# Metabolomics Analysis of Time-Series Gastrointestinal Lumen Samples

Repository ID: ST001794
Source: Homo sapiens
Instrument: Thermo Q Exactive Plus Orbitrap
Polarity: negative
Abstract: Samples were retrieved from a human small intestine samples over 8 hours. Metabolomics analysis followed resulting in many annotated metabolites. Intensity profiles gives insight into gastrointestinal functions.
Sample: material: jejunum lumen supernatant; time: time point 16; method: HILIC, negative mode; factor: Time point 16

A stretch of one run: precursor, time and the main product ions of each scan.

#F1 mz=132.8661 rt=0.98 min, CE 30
50.529 2
56.015 2
56.291 2
67.517 2
108.377 2
132.866 100

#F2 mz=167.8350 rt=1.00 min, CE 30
132.866 100
167.835 20

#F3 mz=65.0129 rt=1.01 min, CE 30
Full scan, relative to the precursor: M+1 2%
64.005 3
64.944 1
65.013 100

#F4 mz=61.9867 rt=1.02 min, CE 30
61.987 100

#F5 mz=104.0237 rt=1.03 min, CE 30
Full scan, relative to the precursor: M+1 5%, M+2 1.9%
50.822 90
55.305 89
73.195 91
80.702 100

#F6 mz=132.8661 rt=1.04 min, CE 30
97.289 1
132.866 100

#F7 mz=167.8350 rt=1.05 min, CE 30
132.866 100
167.835 19

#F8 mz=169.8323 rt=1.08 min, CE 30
132.866 32
134.864 100
169.832 26

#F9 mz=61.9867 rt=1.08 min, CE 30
61.987 100

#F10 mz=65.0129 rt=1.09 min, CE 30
62.439 1
65.013 100

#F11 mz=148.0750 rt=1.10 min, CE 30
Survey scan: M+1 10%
120.080 19
132.043 2
148.075 100

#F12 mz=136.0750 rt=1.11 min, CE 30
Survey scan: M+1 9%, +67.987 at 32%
95.048 11
121.051 100
136.075 71

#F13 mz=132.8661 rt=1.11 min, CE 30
62.045 2
132.866 100

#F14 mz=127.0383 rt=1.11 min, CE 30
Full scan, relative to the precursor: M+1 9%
60.933 50
71.049 100
85.028 58
104.041 45

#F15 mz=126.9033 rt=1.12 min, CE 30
85.028 1
126.903 100

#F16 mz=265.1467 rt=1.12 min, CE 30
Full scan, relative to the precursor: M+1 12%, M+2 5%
96.958 40
265.147 100

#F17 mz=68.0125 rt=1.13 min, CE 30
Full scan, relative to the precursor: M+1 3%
50.002 78
65.997 2
68.012 100

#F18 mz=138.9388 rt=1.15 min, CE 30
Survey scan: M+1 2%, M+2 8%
57.974 100
58.335 18
89.507 18

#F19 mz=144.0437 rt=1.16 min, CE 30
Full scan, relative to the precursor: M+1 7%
57.209 1
58.148 1
61.217 2
64.591 2
84.446 2
108.886 2
121.761 2
144.044 100

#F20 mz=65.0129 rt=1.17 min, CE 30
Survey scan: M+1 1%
61.260 1
65.013 100

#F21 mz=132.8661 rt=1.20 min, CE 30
52.528 2
64.519 2
71.113 2
91.546 2
96.272 2
111.440 2
120.609 2
132.866 100

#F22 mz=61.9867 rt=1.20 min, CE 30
61.987 100

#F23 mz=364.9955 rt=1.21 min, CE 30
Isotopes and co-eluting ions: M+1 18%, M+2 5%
285.039 100
285.069 3
364.993 10

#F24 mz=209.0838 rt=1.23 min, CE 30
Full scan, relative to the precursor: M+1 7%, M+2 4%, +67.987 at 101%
96.958 59
209.084 100

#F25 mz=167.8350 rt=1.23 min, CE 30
132.866 100
167.835 20

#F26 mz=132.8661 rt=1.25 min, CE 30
52.098 2
53.182 1
69.215 2
79.282 2
89.990 2
111.206 2
132.866 100

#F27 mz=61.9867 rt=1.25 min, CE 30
61.987 100

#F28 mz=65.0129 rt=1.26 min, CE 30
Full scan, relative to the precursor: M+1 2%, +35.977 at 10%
64.005 1
64.944 2
65.013 100

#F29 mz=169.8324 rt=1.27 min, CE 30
85.039 4
132.866 29
134.864 100
169.832 26

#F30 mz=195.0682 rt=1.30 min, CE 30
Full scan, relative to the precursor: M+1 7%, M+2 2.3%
96.958 100
160.840 4
195.068 83

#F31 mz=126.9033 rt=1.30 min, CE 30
126.881 1
126.903 100
126.932 1

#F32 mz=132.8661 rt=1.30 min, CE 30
59.681 9
80.268 8
96.626 8
107.960 7
132.866 100

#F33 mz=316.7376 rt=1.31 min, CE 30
126.903 5
199.018 1
237.075 1
316.738 100

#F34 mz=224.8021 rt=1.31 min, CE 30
97.929 39
126.904 15
171.993 9
224.803 100

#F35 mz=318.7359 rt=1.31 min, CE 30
126.903 7
168.160 1
318.736 100

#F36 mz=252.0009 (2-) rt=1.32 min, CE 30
79.956 100
80.964 8
123.007 11
124.015 25
137.023 13
172.043 3
202.964 3
203.972 2
212.000 3
212.022 74
212.524 9
216.980 45
252.001 52
299.023 3
424.044 7

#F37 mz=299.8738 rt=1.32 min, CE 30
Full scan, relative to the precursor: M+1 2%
126.903 100
254.816 6

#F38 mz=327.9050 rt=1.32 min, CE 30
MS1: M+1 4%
126.903 100
188.070 7
248.092 2

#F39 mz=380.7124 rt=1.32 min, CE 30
126.903 100
380.712 18

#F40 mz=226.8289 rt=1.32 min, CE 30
99.924 36
199.938 1
226.829 100

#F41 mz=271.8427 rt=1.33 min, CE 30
126.903 100
254.816 10
271.843 10

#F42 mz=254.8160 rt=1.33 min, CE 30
126.903 100
254.816 14

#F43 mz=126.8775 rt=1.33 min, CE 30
126.881 1
126.903 100
126.932 1

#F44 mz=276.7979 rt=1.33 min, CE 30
126.903 77
229.833 5
276.798 100

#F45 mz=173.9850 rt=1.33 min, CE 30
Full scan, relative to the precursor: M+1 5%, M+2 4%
94.028 100
173.985 56

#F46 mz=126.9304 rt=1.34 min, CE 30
126.874 1
126.903 100
126.926 1

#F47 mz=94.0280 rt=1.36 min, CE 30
61.132 9
62.433 9
78.647 8
85.162 10
94.028 100

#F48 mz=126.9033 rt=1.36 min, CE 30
82.994 1
126.903 100

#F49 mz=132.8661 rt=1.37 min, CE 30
50.317 2
51.141 2
59.509 2
61.041 2
85.198 2
132.866 100

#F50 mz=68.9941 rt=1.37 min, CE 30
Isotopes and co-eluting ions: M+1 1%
68.994 100

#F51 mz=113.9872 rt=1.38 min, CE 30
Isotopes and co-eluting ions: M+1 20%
53.095 9
67.168 10
68.994 100
69.997 97
93.603 9

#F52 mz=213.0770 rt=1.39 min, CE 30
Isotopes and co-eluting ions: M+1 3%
63.961 4
64.969 11
65.968 2
79.956 6
80.964 6
92.969 1
142.003 1
147.099 5
149.115 11
157.015 1
172.207 1
175.874 1
213.077 100

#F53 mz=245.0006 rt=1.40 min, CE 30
79.956 100
80.964 3
81.952 22
137.023 8
163.038 5
164.046 9
204.025 18
205.025 29
245.003 31

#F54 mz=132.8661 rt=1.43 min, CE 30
132.866 100

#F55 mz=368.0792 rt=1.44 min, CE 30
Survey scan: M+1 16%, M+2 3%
288.123 100
368.079 46

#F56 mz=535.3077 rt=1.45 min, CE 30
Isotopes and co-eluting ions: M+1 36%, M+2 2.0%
96.958 4
115.938 1
150.976 1
200.239 1
265.034 1
386.043 1
410.064 2
535.308 100

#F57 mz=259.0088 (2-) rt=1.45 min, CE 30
79.956 100
123.007 21
124.015 15
137.023 6
151.038 7
202.964 3
211.519 18
216.980 17
219.030 50
219.531 6
230.996 29
259.009 63
358.104 3
438.059 6

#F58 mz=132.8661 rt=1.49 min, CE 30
61.887 2
73.918 2
132.866 100

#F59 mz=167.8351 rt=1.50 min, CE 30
132.866 100
167.835 22

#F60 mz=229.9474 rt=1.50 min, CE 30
79.956 5
150.054 100

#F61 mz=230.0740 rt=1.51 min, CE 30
79.956 5
150.054 100

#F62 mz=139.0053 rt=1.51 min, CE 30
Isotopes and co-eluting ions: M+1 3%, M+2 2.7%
96.958 100
139.005 35

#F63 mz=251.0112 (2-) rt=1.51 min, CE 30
79.956 100
80.964 4
137.023 2
163.542 3
203.521 19
204.021 4
211.033 68
211.534 10
251.011 65
341.100 2
342.109 11
393.064 2
407.043 4
421.058 7
422.065 14

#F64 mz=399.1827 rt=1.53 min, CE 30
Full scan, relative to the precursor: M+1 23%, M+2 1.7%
197.068 3
241.888 1
270.292 1
304.222 1
399.183 100

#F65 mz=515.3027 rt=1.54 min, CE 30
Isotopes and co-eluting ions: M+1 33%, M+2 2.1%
51.074 1
96.958 12
135.093 1
202.236 1
515.302 100

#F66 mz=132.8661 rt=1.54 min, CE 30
51.153 2
53.393 1
53.837 2
62.841 2
74.302 2
89.117 2
132.866 100

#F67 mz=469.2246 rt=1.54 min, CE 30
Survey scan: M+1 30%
57.970 4
96.958 22
334.563 5
469.224 100

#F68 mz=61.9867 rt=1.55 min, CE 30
61.987 100

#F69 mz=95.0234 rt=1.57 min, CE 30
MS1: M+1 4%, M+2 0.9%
67.029 52
76.968 2
95.023 100

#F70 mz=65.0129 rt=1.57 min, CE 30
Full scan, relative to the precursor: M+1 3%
52.052 1
54.181 1
65.013 100

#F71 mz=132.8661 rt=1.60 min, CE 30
89.853 2
96.563 2
117.022 2
132.866 100

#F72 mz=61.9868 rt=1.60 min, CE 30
61.987 100

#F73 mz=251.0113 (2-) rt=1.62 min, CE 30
65.792 3
65.871 3
68.429 3
79.956 100
80.964 3
115.668 3
144.182 3
163.543 3
200.234 6
203.522 19
211.033 63
211.534 14
251.011 69
342.110 5
399.385 3
421.057 5
422.068 17
494.298 4

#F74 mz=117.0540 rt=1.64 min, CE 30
59.012 28
73.028 17
99.924 100
